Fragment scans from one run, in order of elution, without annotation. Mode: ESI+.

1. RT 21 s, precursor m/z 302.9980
strong (>30%): 138.9718 153.9857 182.9618 183.9642 196.9903
medium (5-30%): 114.9942 139.9732 154.9746 154.9863 178.9187 184.9595 195.9348 198.9446 222.9485
weak (<5%): 179.9681 180.9164 200.9808 242.9976

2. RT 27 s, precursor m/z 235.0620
strong (>30%): 56.0529 86.0584 86.0639 102.0537 132.0633 132.0710
medium (5-30%): 56.0481 74.0584 74.0648 88.0364 88.0419 88.0462 102.0616 104.0730 114.0585 118.0920 126.0731 160.0607

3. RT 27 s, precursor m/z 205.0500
strong (>30%): 130.0510
medium (5-30%): 72.0425 102.0545 102.0629 165.0718
weak (<5%): 56.0525

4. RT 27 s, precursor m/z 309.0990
strong (>30%): 130.0514 208.0617
medium (5-30%): 81.0329 84.0424 85.0292 97.0301 101.0692 114.0562 127.0405 134.0642 136.0867 140.0831 142.0542 146.0600 147.0832 158.0649 192.0785 226.0713

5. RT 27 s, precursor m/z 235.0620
strong (>30%): 102.0537 132.0654 153.0840
medium (5-30%): 56.0507 60.0466 74.0589 84.0462 86.0614 88.0414 103.0621 110.0760 114.0573 128.0705 145.0659 160.0608 172.0896
weak (<5%): 114.0351 148.0639

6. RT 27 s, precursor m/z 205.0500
strong (>30%): 130.0500
medium (5-30%): 56.0487 72.0457 73.0308 80.0540 81.0362 83.0475 84.0510 84.0797 88.0408 96.0425 109.0281 113.0751 130.0587 131.0561 132.0748 140.9659 142.0530

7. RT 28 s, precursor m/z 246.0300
strong (>30%): 128.0354 174.0399
medium (5-30%): 82.0312 84.0423 85.0308 95.0136 96.0444 98.0264 98.0599 100.0377 100.0440 110.0218 124.0381 129.0356 139.0446
weak (<5%): 123.0615 127.0371 154.0521

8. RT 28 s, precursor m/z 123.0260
strong (>30%): 78.0351 80.0494
medium (5-30%): 68.0522 77.0325 79.0418 79.0531 81.0568 91.0380 93.0477 94.0406 95.0528 95.0606 96.0458 106.0355 107.0737 108.0453
weak (<5%): 106.0239 108.0501

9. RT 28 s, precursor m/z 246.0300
strong (>30%): 128.0331 128.0406
medium (5-30%): 72.0468 73.0275 74.0271 84.0440 84.0506 86.0992 95.0113 100.0430 110.0247 110.0602 112.0455 130.0484 130.0942 141.0481 174.0395 182.0972

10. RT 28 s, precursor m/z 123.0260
strong (>30%): 78.0350 80.0466 80.0531 121.0855
medium (5-30%): 54.0229 77.0390 78.0427 81.0615 82.0511 93.0466 93.0527 94.0614 94.0685 95.0515 95.0669 96.0683 107.0684 108.0434

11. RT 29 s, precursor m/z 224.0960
strong (>30%): 77.0393 91.0547 93.0707 119.0506 165.0552
medium (5-30%): 71.0499 79.0545 82.0683 84.0451 92.0546 95.0717 107.0475 110.0334 110.0708 110.0765 121.0270 121.0668 138.0971

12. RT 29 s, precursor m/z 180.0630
strong (>30%): 120.0870 121.0888 134.0983 135.0298 135.0962 135.1058
medium (5-30%): 92.0501 93.0526 107.0594 110.0353 118.0641 120.0696 120.0802 122.0596 137.0438 152.0395 162.0849 163.0635

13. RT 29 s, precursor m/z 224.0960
strong (>30%): 77.0382 91.0535 91.0602 93.0686 103.0611 121.0300 165.0552
medium (5-30%): 77.0466 79.0525 79.0598 92.0520 92.0572 93.0770 110.0605 119.0478 119.0571 128.0751 166.0549

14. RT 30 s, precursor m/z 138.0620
strong (>30%): 78.0349 91.0550 92.0488 94.0655 95.0700 138.0617
medium (5-30%): 65.0434 77.0367 79.0416 92.0569 93.0450 93.0631 93.0695 96.0784 110.0989 122.0624 123.0679 123.0746

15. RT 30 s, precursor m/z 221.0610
strong (>30%): 160.0644 188.0596 205.0639
medium (5-30%): 91.0545 116.0474 118.0396 120.0837 124.0396 131.0648 132.0679 133.0781 134.0645 135.0476 161.0720 177.0681 189.0683 206.0589 206.0676

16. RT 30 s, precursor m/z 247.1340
strong (>30%): 124.0876
medium (5-30%): 71.0515 81.0740 83.0580 84.0432 95.0621 96.0929 101.0183 102.0541 121.0782 124.0967 126.0589 134.0654 166.1129 172.1077 188.1074 212.1244 230.0791

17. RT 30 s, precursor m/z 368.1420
strong (>30%): 221.0831 309.0969
medium (5-30%): 175.0397 192.0399 220.0747 222.0887 310.1035
weak (<5%): 135.0439 177.0597

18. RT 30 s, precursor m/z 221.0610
strong (>30%): 124.0397 160.0639 177.0637 188.0561 205.0606 205.0719
medium (5-30%): 91.0506 104.0571 105.0606 107.0463 124.1019 132.0415 161.0716 161.0809 175.0938 185.0789 187.1188 206.0730

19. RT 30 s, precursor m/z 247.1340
strong (>30%): 124.0881
medium (5-30%): 80.0599 83.0644 84.0442 86.0589 86.0933 91.0582 122.0339 130.0540 140.0343 140.0739 148.0905 153.0544 158.1045 160.0873 161.0081 168.0654 200.1621

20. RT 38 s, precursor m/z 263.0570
strong (>30%): 130.0474 130.0555
medium (5-30%): 73.0356 87.0484 97.0318 105.1121 112.0405 114.0477 118.0875 119.0510 129.9247 131.0611 146.0984 155.9607 188.0020 199.0534 245.1568
weak (<5%): 102.0544

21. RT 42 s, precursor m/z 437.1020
strong (>30%): 154.0924 174.0420 201.9569 247.1290 263.0829 276.0276 305.0785 305.0931
medium (5-30%): 130.0570 173.0452 217.1542 219.0876 284.0175 287.0759 324.0622 331.0617 394.1674 428.8943

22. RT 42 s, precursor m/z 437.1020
strong (>30%): 176.0623 239.1229 305.0863 306.0913
medium (5-30%): 101.0749 181.0573 194.0818 216.9966 230.9416 241.0051 257.0746 258.1294 301.0316 305.0501 305.0685 305.1046 347.0930 354.9918

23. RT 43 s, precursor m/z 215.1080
strong (>30%): 169.1340
medium (5-30%): 170.1404

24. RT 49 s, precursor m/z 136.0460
strong (>30%): 91.0538
medium (5-30%): 65.0401 93.0663 107.0487 108.0858 116.0445 119.0502 120.0397 121.0952

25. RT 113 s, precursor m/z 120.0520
strong (>30%): 77.0393 91.0550 103.0552
medium (5-30%): 102.0458 118.0675
weak (<5%): 92.0560 102.0533

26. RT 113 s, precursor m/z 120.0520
strong (>30%): 77.0396 103.0543
medium (5-30%): 78.0423 91.0595 102.0465
weak (<5%): 104.0589 118.0671

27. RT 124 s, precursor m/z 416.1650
strong (>30%): 195.0674
medium (5-30%): 187.0737 231.0370 239.1601 240.0405 302.9543 335.0432 344.1622 356.9512 357.0239 370.0519 381.0392 405.0769
weak (<5%): 138.0546 151.0338 166.0811 169.0803 316.1339

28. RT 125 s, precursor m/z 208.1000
strong (>30%): 84.9581 84.9638
medium (5-30%): 67.0028 94.0294 98.9512 105.0639 107.0942 110.0582 119.0573 120.9534 126.9463 135.0304 137.1133 137.9040 159.8064 165.0723 191.0412
weak (<5%): 128.9472

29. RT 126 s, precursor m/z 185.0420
strong (>30%): 84.9640 130.0654 158.0635
medium (5-30%): 81.0563 99.1000 101.0400 112.1083 127.0542 141.0703 142.0188
weak (<5%): 84.0800 96.9427 99.9839 100.9532 106.0693 108.0777 134.0664 157.0731

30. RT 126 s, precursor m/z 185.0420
strong (>30%): 84.9596
medium (5-30%): 67.0441 81.0620 85.9615 96.0391 98.9627 102.9316 130.0655 130.0785 131.0665 132.0512 140.0508 143.9618 145.0509 157.0875 158.0677 167.0625 168.0606

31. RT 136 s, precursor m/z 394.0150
strong (>30%): 330.0457
medium (5-30%): 185.0405 185.0514 249.9929
weak (<5%): 331.0535 351.1730

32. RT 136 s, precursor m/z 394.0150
strong (>30%): 330.0444
medium (5-30%): 185.0428 217.0199 244.1522 249.9835 249.9947
weak (<5%): 250.9958

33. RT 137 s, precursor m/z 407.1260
strong (>30%): 70.0714 128.1299 132.1018 169.1351 185.0428 197.1279 210.0182 213.1372 215.0600 219.1534 236.0547 240.0618 245.0998 245.1107 246.1115 247.1497 260.0666 265.0771

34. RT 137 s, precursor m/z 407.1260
strong (>30%): 142.0479 169.1439 180.0698 245.0964 246.0946 257.8063
medium (5-30%): 126.1315 147.0716 164.0600 192.0429 228.1548 253.1527 335.1980 336.2295 341.0874 347.2151 351.9774 389.1158

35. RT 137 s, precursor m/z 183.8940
strong (>30%): 84.9628
medium (5-30%): 96.0837 97.9703 99.9752 110.1033 113.0219 124.8974 147.0812
weak (<5%): 56.9429 65.0392 94.0258 125.0956

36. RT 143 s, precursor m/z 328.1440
strong (>30%): 195.0674
medium (5-30%): 112.0538 137.0693 151.0370 151.0529 167.0781 202.1127 269.1026
weak (<5%): 94.0291 95.0631 127.0887 151.0262 152.0402 185.0089 247.8342

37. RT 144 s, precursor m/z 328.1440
strong (>30%): 195.0678
medium (5-30%): 99.1021 137.0945 141.1593 150.0967 151.0400 151.0475 152.0534 165.0784 172.8677 196.0740 217.1301 222.1181 225.0921 258.0533 269.0978 284.1824 285.1447

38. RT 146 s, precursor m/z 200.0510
strong (>30%): 72.9381 89.9412 96.9578 96.9644 116.9232 117.9366 120.9580 145.0809 155.0596 157.0800 172.0961 182.0710 182.0776
medium (5-30%): 95.0873 109.9922 116.9317 117.9306 130.0702

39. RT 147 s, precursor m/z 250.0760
strong (>30%): 121.0278 121.0378 168.0282
medium (5-30%): 110.0318 116.9625 120.0894 125.0468 136.9640 140.0369 149.9050 162.9121 163.1116 169.0333 177.0485 189.1078 223.1269 223.1475 225.8671

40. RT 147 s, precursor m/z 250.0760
strong (>30%): 121.0284 168.0298
medium (5-30%): 103.0496 108.0422 117.0760 119.0815 122.0307 122.0673 129.1109 158.0957 158.9724 161.0375 169.0174 175.0655 186.0624 191.1195 194.0783 204.0005

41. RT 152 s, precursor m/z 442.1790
strong (>30%): 221.0756 221.0865 222.0967
medium (5-30%): 70.0684 72.0798 151.0116 178.0605 180.0970 181.1068 200.0760 261.9306 282.1362 285.1099 309.1642 312.9828 339.1581 379.1337 383.2349

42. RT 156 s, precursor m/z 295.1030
strong (>30%): 120.0794 166.0865
medium (5-30%): 84.0470 102.0654 120.0879 121.0835 186.0915 278.2054
weak (<5%): 135.0608 135.0777 190.0865

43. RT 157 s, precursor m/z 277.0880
strong (>30%): 120.0817
medium (5-30%): 83.0622 103.0554 118.0730 119.0648 121.0883 133.0375 133.9165 134.0789 166.0839 186.0942 187.0939 190.0906 201.0444 201.0550 231.1200 237.1648 259.1174

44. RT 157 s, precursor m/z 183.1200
strong (>30%): 97.9707 124.9017
medium (5-30%): 56.9450 77.0426 83.0594 100.9318 100.9558 101.0226 101.0817 101.9482 109.0772 113.0383 119.0622 124.8912 125.0568 142.9186 165.1465 169.0637

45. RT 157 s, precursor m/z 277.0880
strong (>30%): 120.0836 259.1159
medium (5-30%): 84.0447 98.0609 103.0570 104.0628 121.0860 123.0973 141.0798 149.9029 189.9746 189.9974 201.0439 203.0841 213.1190 214.7897 259.1314
weak (<5%): 204.1509

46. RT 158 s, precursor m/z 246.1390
strong (>30%): 228.1603
medium (5-30%): 83.0862 99.0439 99.0502 128.0686 146.0815 146.0882 229.1594
weak (<5%): 107.0882 112.1116 128.0768

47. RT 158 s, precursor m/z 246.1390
strong (>30%): 228.1611
medium (5-30%): 72.0462 99.0443 128.0692 128.0788 146.0799 146.0892 229.1654

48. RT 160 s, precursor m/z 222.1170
strong (>30%): 162.1286
medium (5-30%): 81.0446 83.0769 95.9783 105.0771 140.0526 140.9625 151.0566 159.0410 160.1140 161.0819 161.1218 163.1288 164.1083 164.9961 179.0863 204.1387 205.1472

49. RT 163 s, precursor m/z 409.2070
strong (>30%): 98.0227 120.0078 129.0698 129.1082 143.0879 179.0853 184.9992 192.0889 199.0673 213.1242 244.0544 289.0965 293.1539 296.1692 330.0037 350.2230 364.1759 392.2043

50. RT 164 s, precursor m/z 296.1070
strong (>30%): 164.0894 164.0973
medium (5-30%): 95.0470 106.0495 126.0524 134.0670 157.0773 165.0325 165.0974 170.0212 176.0658 193.0798 195.0986 200.0429 218.1370 223.1377 251.9845 268.0322

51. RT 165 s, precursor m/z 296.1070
strong (>30%): 164.0914
medium (5-30%): 107.0318 121.0325 124.9285 138.0637 156.0672 159.0803 164.1055 165.0910 165.1022 168.0689 169.9441 170.9265 195.0680 218.1282 246.1140 266.1253 279.1854

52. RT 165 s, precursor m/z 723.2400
strong (>30%): 723.2310
medium (5-30%): 375.1225 437.1373 471.1976 511.1960 518.0910 536.5933 546.1874 555.7721 566.6349 597.1371 602.2177 609.1562 623.1837 645.5104 657.1171 658.4400 698.9106

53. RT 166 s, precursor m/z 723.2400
strong (>30%): 723.2474
medium (5-30%): 396.1056 607.5147
weak (<5%): 207.0780 225.0655 229.1573 248.0684 460.2489 511.1783 546.0167 564.9547 597.1525 603.1793 611.7313 625.0992 664.1265 679.3187 688.3329

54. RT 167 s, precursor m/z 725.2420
strong (>30%): 448.1505 450.1244 469.0841 519.1915 550.0742 558.1511 580.2048 586.6794 597.4601 603.1221 616.5569 623.1246 631.0862 634.5744 639.8987 659.1917 690.0835 708.1851

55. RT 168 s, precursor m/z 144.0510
strong (>30%): 103.0549 115.0547 117.0609 127.0533 128.0503
medium (5-30%): 62.9838 77.0373 77.0425 89.0374 91.0534 102.0454 103.0651 116.0515 116.0582 117.0703 127.0710 129.0490 142.0690

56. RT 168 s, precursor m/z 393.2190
strong (>30%): 55.0534 120.0843 122.0544 122.0620 123.0134 184.0428 187.0526 222.0713 231.0554 247.0740 263.1518 265.0451 280.1529 305.1195 308.0868 309.1903 348.0922 358.1179

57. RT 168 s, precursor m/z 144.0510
strong (>30%): 115.0554 117.0607 127.0548 128.0488 128.0581
medium (5-30%): 77.0378 77.0436 78.0441 91.0479 91.0551 101.0385 103.0580 116.0546 116.0641 117.0733 118.0631 129.0528 142.0720

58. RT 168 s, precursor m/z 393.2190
strong (>30%): 99.0458 120.0790 190.1068 199.0352 215.1265 227.0423 230.1374 231.0536 231.0676 309.1848 314.0963 329.0456 364.1409 393.2133
medium (5-30%): 166.0954 290.1490 311.0279 350.1933

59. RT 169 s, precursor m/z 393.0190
strong (>30%): 114.0819 137.1098 184.0440 208.1185 226.0718 231.0708 255.0774 299.1410 309.1914
medium (5-30%): 122.0612 148.0576 166.0357 183.2115 229.1060 230.9895 243.1119 247.1309 296.1643

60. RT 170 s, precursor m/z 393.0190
strong (>30%): 122.0551 231.0564
medium (5-30%): 93.0470 111.0918 120.0807 144.0871 159.0791 184.0464 207.1118 254.0464 286.0704 291.9355 293.9526 295.1310 329.0376 337.1182 347.1765 352.1731

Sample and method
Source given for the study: cover crops
Preparation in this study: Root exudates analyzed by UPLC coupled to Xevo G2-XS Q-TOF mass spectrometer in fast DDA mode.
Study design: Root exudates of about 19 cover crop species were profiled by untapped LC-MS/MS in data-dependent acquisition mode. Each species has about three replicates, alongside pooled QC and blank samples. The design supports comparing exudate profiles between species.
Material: root exudate
Study: CoverCrop RootExudates LCMS/MS DDA
Keywords: cover crops
